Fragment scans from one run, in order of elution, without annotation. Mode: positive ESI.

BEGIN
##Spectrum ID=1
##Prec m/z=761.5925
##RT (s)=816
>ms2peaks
144.1042 ... 15;
162.1131 ... 11;
211.0986 ... 11;
236.1513 ... 37;
237.1564 ... 7;
244.1294 ... 11;
279.0919 ... 11;
334.1357 ... 8;
336.1461 ... 14;
431.2579 ... 10;
458.3792 ... 9;
482.3826 ... 30;
483.3784 ... 8;
484.3894 ... 9;
500.3972 ... 100;
501.4003 ... 35;
502.4026 ... 23;
505.3590 ... 20;
506.3519 ... 9;
516.3725 ... 7;
584.3978 ... 9;
645.4749 ... 8;
646.4432 ... 9;
674.5497 ... 8;
757.5662 ... 46;
758.5783 ... 41;
759.5752 ... 15;
761.5980 ... 44
END

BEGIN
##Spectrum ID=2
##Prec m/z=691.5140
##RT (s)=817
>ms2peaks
403.2368 ... 2;
447.2304 ... 3;
449.2481 ... 4;
458.3852 ... 3;
465.2522 ... 4;
467.2594 ... 9;
505.3105 ... 2;
505.3708 ... 3;
534.3921 ... 2;
577.3635 ... 12;
578.3794 ... 3;
579.3876 ... 21;
579.4606 ... 2;
580.3925 ... 5;
581.3983 ... 3;
687.6514 ... 2;
688.4792 ... 3;
688.6147 ... 3;
689.3428 ... 2;
689.4995 ... 41;
689.6841 ... 3;
691.5142 ... 100
END

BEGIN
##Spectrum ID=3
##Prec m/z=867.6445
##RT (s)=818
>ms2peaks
459.2161 ... 4;
520.2538 ... 2;
533.2562 ... 37;
534.2573 ... 8;
575.2634 ... 3;
592.2700 ... 45;
593.2770 ... 100;
594.2803 ... 28;
595.2820 ... 6;
867.6486 ... 4
END

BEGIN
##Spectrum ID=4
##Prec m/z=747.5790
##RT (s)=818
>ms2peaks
129.1034 ... 18;
195.1023 ... 35;
236.1528 ... 45;
250.1430 ... 21;
324.2894 ... 24;
381.3061 ... 21;
393.2243 ... 26;
435.9398 ... 28;
469.3062 ... 57;
514.4039 ... 19;
523.3188 ... 23;
635.4498 ... 23;
709.3805 ... 30;
709.5320 ... 31;
710.3919 ... 28;
744.5402 ... 17;
744.6235 ... 25;
745.5793 ... 67;
745.7574 ... 27;
747.5763 ... 100
END

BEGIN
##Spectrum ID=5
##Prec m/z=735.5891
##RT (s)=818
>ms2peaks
133.0838 ... 11;
144.1014 ... 19;
162.1085 ... 18;
236.1487 ... 84;
279.1291 ... 14;
280.1365 ... 14;
360.2506 ... 10;
381.2812 ... 18;
381.3189 ... 13;
388.2536 ... 12;
391.2584 ... 16;
406.2782 ... 11;
413.3844 ... 10;
430.1953 ... 10;
456.3687 ... 27;
457.3728 ... 17;
472.3651 ... 10;
474.3816 ... 75;
475.3846 ... 39;
482.3842 ... 15;
500.3942 ... 100;
502.4304 ... 15;
503.4145 ... 11;
521.3985 ... 21;
558.3238 ... 15;
651.5243 ... 12;
733.5443 ... 21;
735.5905 ... 24
END

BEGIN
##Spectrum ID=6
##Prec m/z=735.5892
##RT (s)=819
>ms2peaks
157.0908 ... 10;
170.1203 ... 10;
212.1059 ... 10;
236.1502 ... 66;
251.1409 ... 14;
270.2046 ... 10;
277.1598 ... 9;
279.1376 ... 20;
297.1498 ... 15;
391.2559 ... 26;
409.2636 ... 18;
456.3616 ... 19;
472.3674 ... 27;
474.3813 ... 90;
476.4329 ... 10;
482.3881 ... 29;
488.3923 ... 19;
500.3937 ... 100;
501.4040 ... 34;
502.4103 ... 10;
521.3909 ... 12;
522.4122 ... 13;
606.4633 ... 12;
651.5270 ... 11;
696.4282 ... 13;
731.5249 ... 10;
733.5742 ... 25;
735.5865 ... 28
END

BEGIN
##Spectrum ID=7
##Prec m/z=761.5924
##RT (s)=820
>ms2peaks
144.1049 ... 4;
162.1156 ... 4;
171.1039 ... 4;
184.0731 ... 5;
211.0952 ... 12;
235.1012 ... 5;
236.1484 ... 35;
387.2955 ... 5;
395.3220 ... 3;
408.1804 ... 5;
409.2241 ... 3;
431.2523 ... 4;
438.4000 ... 5;
482.3873 ... 20;
483.3819 ... 4;
500.3954 ... 63;
501.3984 ... 22;
505.3525 ... 8;
506.3482 ... 9;
516.3834 ... 5;
551.5060 ... 7;
574.4766 ... 5;
673.5341 ... 8;
675.5671 ... 4;
757.5714 ... 13;
758.5790 ... 14;
759.5792 ... 9;
761.5925 ... 100
END

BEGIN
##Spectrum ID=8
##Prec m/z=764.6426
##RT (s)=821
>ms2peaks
144.1025 ... 9;
205.0890 ... 4;
211.0935 ... 7;
233.0816 ... 4;
235.0921 ... 4;
236.1487 ... 31;
237.1524 ... 5;
239.2402 ... 5;
251.0903 ... 4;
279.0862 ... 20;
290.1372 ... 4;
297.0983 ... 4;
353.1567 ... 4;
391.2102 ... 4;
424.2653 ... 3;
465.2856 ... 3;
482.3831 ... 16;
483.3825 ... 7;
500.3936 ... 77;
501.3953 ... 27;
502.4087 ... 14;
503.4127 ... 5;
505.3481 ... 6;
506.3564 ... 4;
551.5026 ... 4;
761.5884 ... 21;
762.5888 ... 25;
764.6399 ... 100
END

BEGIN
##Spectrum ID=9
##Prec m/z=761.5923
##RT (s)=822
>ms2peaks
144.1025 ... 9;
191.1109 ... 5;
211.0936 ... 6;
236.1483 ... 28;
237.1558 ... 6;
239.2414 ... 7;
274.1734 ... 5;
336.1367 ... 7;
417.3266 ... 5;
482.3808 ... 32;
483.3643 ... 7;
484.3748 ... 7;
500.3929 ... 100;
500.4469 ... 10;
501.0920 ... 5;
501.4030 ... 23;
502.3999 ... 5;
505.3521 ... 17;
506.3557 ... 8;
507.3524 ... 6;
551.5082 ... 4;
552.5190 ... 6;
646.4456 ... 4;
674.5347 ... 7;
757.5740 ... 14;
759.5729 ... 5;
759.6546 ... 4;
761.5914 ... 97
END

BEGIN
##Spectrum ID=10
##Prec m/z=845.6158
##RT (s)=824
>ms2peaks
146.1151 ... 6;
207.0637 ... 8;
233.0824 ... 14;
251.0903 ... 9;
261.0793 ... 16;
262.0796 ... 7;
279.0856 ... 81;
280.0917 ... 11;
286.8572 ... 5;
297.0981 ... 36;
503.2492 ... 13;
505.2277 ... 6;
561.3397 ... 5;
565.2448 ... 11;
566.2413 ... 8;
567.2273 ... 11;
568.2336 ... 12;
673.4664 ... 5;
733.4759 ... 10;
785.5933 ... 14;
786.5939 ... 10;
841.6732 ... 5;
842.6399 ... 13;
842.6938 ... 6;
843.5549 ... 16;
843.6325 ... 6;
843.7097 ... 5;
845.6109 ... 100
END

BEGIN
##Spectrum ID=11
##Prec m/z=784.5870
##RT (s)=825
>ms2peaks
119.0867 ... 7;
177.0925 ... 8;
178.7929 ... 8;
217.1807 ... 7;
233.0799 ... 21;
251.0917 ... 29;
261.0802 ... 16;
278.0037 ... 7;
279.0864 ... 100;
280.0909 ... 8;
297.0987 ... 44;
307.1481 ... 8;
353.1581 ... 8;
417.2914 ... 8;
421.2592 ... 7;
465.2894 ... 8;
505.2818 ... 9;
595.4167 ... 13;
596.4337 ... 12;
617.3978 ... 26;
677.4295 ... 11;
678.4490 ... 9;
699.5613 ... 13;
729.5280 ... 27;
780.6635 ... 8;
781.5112 ... 9;
781.6677 ... 14;
782.6523 ... 12
END

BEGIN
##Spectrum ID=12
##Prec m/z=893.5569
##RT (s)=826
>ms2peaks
122.0931 ... 6;
289.1817 ... 3;
389.2371 ... 3;
475.3796 ... 3;
538.2295 ... 4;
539.2405 ... 100;
540.2434 ... 38;
540.3803 ... 2;
541.2463 ... 10;
542.2394 ... 2;
544.2516 ... 3;
555.2431 ... 3;
570.2674 ... 2;
571.2583 ... 3;
583.2363 ... 8;
610.2704 ... 6;
611.2847 ... 8;
612.2915 ... 3;
612.3862 ... 2;
613.2965 ... 2;
615.2540 ... 10;
616.2596 ... 4;
617.2602 ... 2;
889.5856 ... 4;
889.7452 ... 3;
890.5798 ... 7;
891.6016 ... 5;
893.5511 ... 46
END

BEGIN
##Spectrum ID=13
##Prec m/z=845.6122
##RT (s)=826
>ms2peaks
156.9925 ... 8;
187.0718 ... 10;
205.0891 ... 7;
233.0851 ... 7;
251.0885 ... 9;
261.0742 ... 9;
269.1053 ... 7;
279.0845 ... 57;
280.0889 ... 10;
297.0960 ... 29;
298.1008 ... 6;
464.2409 ... 10;
478.2885 ... 6;
503.2405 ... 15;
504.2489 ... 13;
506.2255 ... 6;
561.3768 ... 5;
565.2428 ... 9;
566.2555 ... 6;
567.2215 ... 9;
673.4595 ... 11;
785.5800 ... 12;
785.6621 ... 6;
786.5882 ... 5;
787.6010 ... 11;
842.6355 ... 7;
843.5352 ... 7;
845.6069 ... 100
END

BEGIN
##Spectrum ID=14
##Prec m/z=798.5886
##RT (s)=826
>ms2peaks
361.3062 ... 8;
543.3888 ... 5;
574.3338 ... 9;
575.3231 ... 6;
686.4609 ... 25;
687.4503 ... 6;
688.4750 ... 6;
794.5781 ... 6;
794.6447 ... 8;
794.7531 ... 5;
795.4821 ... 8;
795.5971 ... 9;
795.7578 ... 6;
796.5961 ... 11;
796.7435 ... 8;
798.5793 ... 100
END

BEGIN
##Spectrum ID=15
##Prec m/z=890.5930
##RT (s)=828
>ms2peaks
122.0952 ... 5;
295.1889 ... 4;
534.3686 ... 4;
538.2449 ... 5;
539.2405 ... 100;
540.2437 ... 33;
541.2443 ... 5;
542.2304 ... 4;
560.2310 ... 4;
570.2463 ... 6;
583.2252 ... 5;
591.2541 ... 5;
593.2900 ... 4;
608.2896 ... 9;
609.2742 ... 10;
610.2844 ... 6;
611.2866 ... 4;
612.2818 ... 4;
614.2527 ... 7;
615.2560 ... 12;
616.2592 ... 8;
674.6699 ... 5;
871.5734 ... 4;
886.6110 ... 6;
887.5682 ... 9;
888.5646 ... 8;
888.6332 ... 4;
890.6000 ... 13
END

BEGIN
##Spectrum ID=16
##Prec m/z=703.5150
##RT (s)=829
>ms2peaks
129.0989 ... 1;
251.1395 ... 1;
328.1479 ... 1;
350.1318 ... 1;
367.1391 ... 2;
368.1365 ... 1;
453.4233 ... 1;
461.2436 ... 3;
462.2557 ... 2;
479.2607 ... 7;
480.2657 ... 4;
481.2621 ... 1;
490.9514 ... 1;
518.3265 ... 2;
535.3279 ... 3;
590.2653 ... 1;
591.3853 ... 38;
592.3895 ... 11;
593.3928 ... 6;
619.5433 ... 1;
645.4943 ... 2;
647.4597 ... 1;
648.4474 ... 2;
660.8868 ... 1;
699.5484 ... 2;
700.5862 ... 1;
701.9578 ... 1;
703.5109 ... 100
END

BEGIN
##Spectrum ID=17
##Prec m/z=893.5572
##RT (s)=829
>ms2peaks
113.0723 ... 3;
122.0949 ... 3;
217.1093 ... 3;
511.2351 ... 2;
517.2441 ... 3;
517.4351 ... 3;
524.2239 ... 3;
538.2275 ... 4;
539.2386 ... 100;
540.0801 ... 3;
540.2429 ... 43;
541.2392 ... 10;
542.2429 ... 5;
561.2462 ... 3;
568.2759 ... 2;
571.2510 ... 5;
583.2245 ... 8;
610.2737 ... 3;
614.2371 ... 3;
615.2545 ... 17;
616.2598 ... 7;
617.2731 ... 3;
889.5848 ... 5;
890.5939 ... 11;
890.6840 ... 3;
893.5557 ... 64
END

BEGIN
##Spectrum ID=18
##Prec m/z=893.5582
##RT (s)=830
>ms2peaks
212.1835 ... 3;
217.1086 ... 5;
465.2548 ... 3;
517.2357 ... 2;
533.2537 ... 4;
534.2277 ... 3;
538.2449 ... 4;
539.2422 ... 100;
540.2426 ... 25;
541.2486 ... 8;
555.2406 ... 5;
570.2499 ... 2;
571.2582 ... 2;
583.2407 ... 5;
584.2407 ... 6;
593.2552 ... 4;
593.3513 ... 3;
611.2643 ... 2;
614.2522 ... 2;
615.2546 ... 13;
616.2521 ... 7;
889.5818 ... 7;
890.5685 ... 12;
893.5553 ... 54
END

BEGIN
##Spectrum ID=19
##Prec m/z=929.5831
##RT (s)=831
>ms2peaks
549.2526 ... 5;
591.2626 ... 74;
592.2661 ... 30;
593.2666 ... 7;
607.2559 ... 8;
608.2643 ... 46;
609.2713 ... 58;
610.2755 ... 19;
611.2796 ... 5;
619.2590 ... 2;
650.2743 ... 18;
651.2822 ... 100;
652.2859 ... 39;
653.2907 ... 11;
887.5688 ... 3;
888.5702 ... 4;
929.5814 ... 66
END

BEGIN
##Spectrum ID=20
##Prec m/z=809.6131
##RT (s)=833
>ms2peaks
128.1062 ... 16;
129.1096 ... 10;
130.1571 ... 12;
307.0682 ... 9;
439.2618 ... 9;
469.3022 ... 4;
527.3633 ... 11;
534.2677 ... 6;
535.2719 ... 5;
806.5933 ... 8;
807.5392 ... 17;
807.7271 ... 6;
809.6120 ... 100
END

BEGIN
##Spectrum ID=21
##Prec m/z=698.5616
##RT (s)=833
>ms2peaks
153.0560 ... 11;
162.1176 ... 6;
181.0505 ... 29;
207.0659 ... 20;
208.0715 ... 6;
209.0801 ... 18;
235.0613 ... 12;
253.0716 ... 11;
271.0803 ... 10;
309.1347 ... 15;
327.1439 ... 21;
349.1281 ... 5;
367.1404 ... 10;
383.2026 ... 6;
405.1895 ... 6;
439.2685 ... 12;
440.2733 ... 8;
458.3830 ... 15;
459.3880 ... 8;
461.2496 ... 6;
479.2617 ... 28;
495.3273 ... 11;
551.3818 ... 7;
591.3862 ... 100;
592.4128 ... 7;
647.4395 ... 7;
696.5635 ... 7;
696.6097 ... 19
END

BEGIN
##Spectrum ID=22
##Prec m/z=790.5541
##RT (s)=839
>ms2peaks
122.0956 ... 12;
123.0926 ... 6;
128.1075 ... 100;
128.1429 ... 4;
129.1101 ... 11;
129.1506 ... 5;
130.1083 ... 4;
130.1586 ... 23;
439.2108 ... 4;
495.2578 ... 4;
496.2705 ... 5;
551.3163 ... 4;
663.4512 ... 6;
788.5844 ... 6
END

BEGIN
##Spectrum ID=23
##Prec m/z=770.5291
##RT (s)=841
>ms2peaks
108.0803 ... 100;
109.0788 ... 12;
111.0895 ... 4;
236.1572 ... 9;
238.1541 ... 6;
484.4061 ... 4;
500.3960 ... 5;
501.3946 ... 8;
502.4001 ... 7;
503.3929 ... 6;
663.4683 ... 5;
664.4402 ... 5;
725.3813 ... 11;
726.3786 ... 6;
727.3714 ... 7;
728.3755 ... 11;
766.6484 ... 23;
767.6550 ... 13;
768.6545 ... 8;
770.5342 ... 4
END

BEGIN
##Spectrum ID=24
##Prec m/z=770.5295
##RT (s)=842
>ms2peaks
46.9500 ... 7;
108.0809 ... 100;
109.0814 ... 10;
236.1466 ... 4;
495.2629 ... 7;
501.3876 ... 6;
502.3910 ... 6;
503.4034 ... 8;
663.4518 ... 5;
664.4532 ... 5;
686.4269 ... 4;
703.6575 ... 6;
726.3818 ... 7;
727.3791 ... 26;
728.3661 ... 4;
729.3793 ... 6;
766.6486 ... 16;
767.6495 ... 28;
768.6293 ... 5;
768.6758 ... 15
END

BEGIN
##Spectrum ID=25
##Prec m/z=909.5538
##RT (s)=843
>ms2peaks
245.1009 ... 35;
246.1027 ... 8;
246.1323 ... 11;
246.1863 ... 9;
249.1430 ... 9;
252.1405 ... 11;
281.2333 ... 8;
538.2414 ... 10;
543.2451 ... 10;
555.2366 ... 16;
556.2238 ... 12;
571.2313 ... 9;
572.2934 ... 8;
581.2166 ... 44;
582.2189 ... 18;
609.2586 ... 8;
613.2411 ... 14;
615.2311 ... 8;
631.2535 ... 100;
632.2521 ... 30;
633.2601 ... 11;
905.6378 ... 17;
906.4825 ... 8;
906.5918 ... 8;
906.6429 ... 8;
907.5742 ... 9;
907.6331 ... 8;
909.5469 ... 81
END

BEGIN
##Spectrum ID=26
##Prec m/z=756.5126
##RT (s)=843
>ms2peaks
94.0383 ... 18;
94.0659 ... 93;
161.0586 ... 18;
210.9946 ... 18;
235.0676 ... 19;
236.1462 ... 25;
237.1487 ... 25;
253.0741 ... 24;
262.9339 ... 18;
384.2144 ... 16;
384.7515 ... 19;
474.3761 ... 16;
475.3777 ... 28;
489.3967 ... 18;
495.2710 ... 20;
495.3224 ... 19;
535.3181 ... 58;
551.3156 ... 20;
647.4502 ... 100;
648.4592 ... 52;
663.4496 ... 20;
673.5418 ... 51;
686.4343 ... 24;
711.3898 ... 19;
753.6438 ... 30;
754.6494 ... 73;
754.7504 ... 20;
756.5158 ... 19
END

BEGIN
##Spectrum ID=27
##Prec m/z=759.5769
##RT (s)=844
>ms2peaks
74.0713 ... 2;
236.0475 ... 2;
236.1481 ... 11;
247.8421 ... 2;
405.1870 ... 4;
423.1986 ... 3;
439.2054 ... 2;
482.3810 ... 8;
482.4526 ... 2;
484.3875 ... 2;
495.2564 ... 4;
496.2706 ... 2;
500.3929 ... 18;
501.4054 ... 2;
517.3234 ... 3;
518.3243 ... 2;
535.3296 ... 10;
535.3991 ... 2;
536.3239 ... 4;
551.3322 ... 4;
647.4521 ... 22;
648.4515 ... 11;
649.4589 ... 3;
663.4473 ... 5;
673.5414 ... 5;
674.5341 ... 4;
757.5062 ... 2;
759.5747 ... 100
END

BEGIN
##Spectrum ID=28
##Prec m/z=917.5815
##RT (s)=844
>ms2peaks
259.1201 ... 7;
503.2461 ... 8;
520.2368 ... 7;
521.2584 ... 12;
522.2557 ... 5;
547.2246 ... 7;
552.2710 ... 20;
553.2672 ... 5;
565.2424 ... 15;
566.2527 ... 6;
579.2615 ... 41;
580.2670 ... 26;
581.2681 ... 8;
607.2482 ... 8;
608.2596 ... 6;
620.2964 ... 6;
621.2734 ... 6;
636.2853 ... 5;
637.2875 ... 10;
638.2672 ... 6;
639.2866 ... 34;
640.2859 ... 25;
641.2786 ... 10;
799.5524 ... 9;
913.6780 ... 6;
914.6540 ... 6;
915.6170 ... 14;
917.5818 ... 100
END

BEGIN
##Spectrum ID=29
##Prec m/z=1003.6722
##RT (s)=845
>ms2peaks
287.1330 ... 5;
298.0984 ... 8;
313.1169 ... 5;
332.1213 ... 5;
337.1224 ... 8;
339.6673 ... 7;
341.1091 ... 7;
341.2673 ... 10;
342.2086 ... 5;
377.1254 ... 12;
378.1273 ... 11;
395.1252 ... 7;
415.1719 ... 5;
435.1830 ... 6;
451.1922 ... 5;
591.2563 ... 6;
592.2620 ... 6;
716.4459 ... 7;
869.5447 ... 5;
940.6768 ... 5;
943.6582 ... 9;
944.6699 ... 6;
945.6841 ... 8;
999.6992 ... 5;
1000.7129 ... 36;
1001.6408 ... 5;
1001.7075 ... 16;
1003.6642 ... 100
END

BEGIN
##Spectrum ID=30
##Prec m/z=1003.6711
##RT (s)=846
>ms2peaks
233.0867 ... 7;
295.0910 ... 8;
305.1353 ... 8;
315.1293 ... 11;
331.1169 ... 10;
333.1364 ... 13;
341.1035 ... 7;
341.2721 ... 9;
359.1267 ... 8;
377.1228 ... 19;
378.1239 ... 9;
396.1399 ... 7;
415.1697 ... 6;
479.2709 ... 7;
519.2948 ... 6;
611.2502 ... 8;
622.2808 ... 10;
887.5568 ... 7;
940.6767 ... 8;
943.6545 ... 23;
944.6584 ... 21;
998.7137 ... 8;
999.7098 ... 11;
1000.6997 ... 46;
1001.4605 ... 7;
1001.6182 ... 9;
1001.7059 ... 25;
1003.6713 ... 100
END

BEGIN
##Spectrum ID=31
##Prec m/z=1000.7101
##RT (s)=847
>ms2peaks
337.1236 ... 18;
355.0623 ... 20;
357.0653 ... 21;
359.1077 ... 16;
363.9856 ... 13;
371.0950 ... 23;
377.1237 ... 37;
378.1234 ... 13;
379.1196 ... 18;
388.1718 ... 17;
395.1351 ... 26;
416.1584 ... 14;
508.2715 ... 13;
531.2422 ... 14;
559.2308 ... 13;
591.2428 ... 10;
592.2867 ... 18;
829.5628 ... 14;
831.5212 ... 14;
889.5756 ... 16;
940.6906 ... 23;
943.6552 ... 41;
944.6554 ... 12;
945.6681 ... 12;
997.6082 ... 13;
997.7080 ... 12;
998.6893 ... 29;
1000.7068 ... 100
END

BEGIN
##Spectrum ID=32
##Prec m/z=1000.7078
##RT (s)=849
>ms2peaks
164.9190 ... 26;
223.0602 ... 16;
225.0482 ... 16;
267.1030 ... 17;
331.1166 ... 28;
337.1321 ... 22;
349.1307 ... 27;
359.1163 ... 19;
371.1033 ... 14;
377.1265 ... 66;
378.1248 ... 17;
395.1342 ... 21;
416.1625 ... 13;
434.1862 ... 30;
451.1946 ... 14;
452.1956 ... 15;
591.2601 ... 14;
617.3888 ... 13;
831.5054 ... 21;
832.5089 ... 14;
883.6241 ... 15;
940.6796 ... 21;
941.6898 ... 22;
943.6474 ... 37;
944.6611 ... 30;
997.7009 ... 26;
998.7015 ... 30;
1000.7021 ... 100
END

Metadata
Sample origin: Cyanobacteria
Mass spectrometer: maXis
Preparation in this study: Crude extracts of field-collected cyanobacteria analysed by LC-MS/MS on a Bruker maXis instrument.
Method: maXis LC-MS/MS
Material: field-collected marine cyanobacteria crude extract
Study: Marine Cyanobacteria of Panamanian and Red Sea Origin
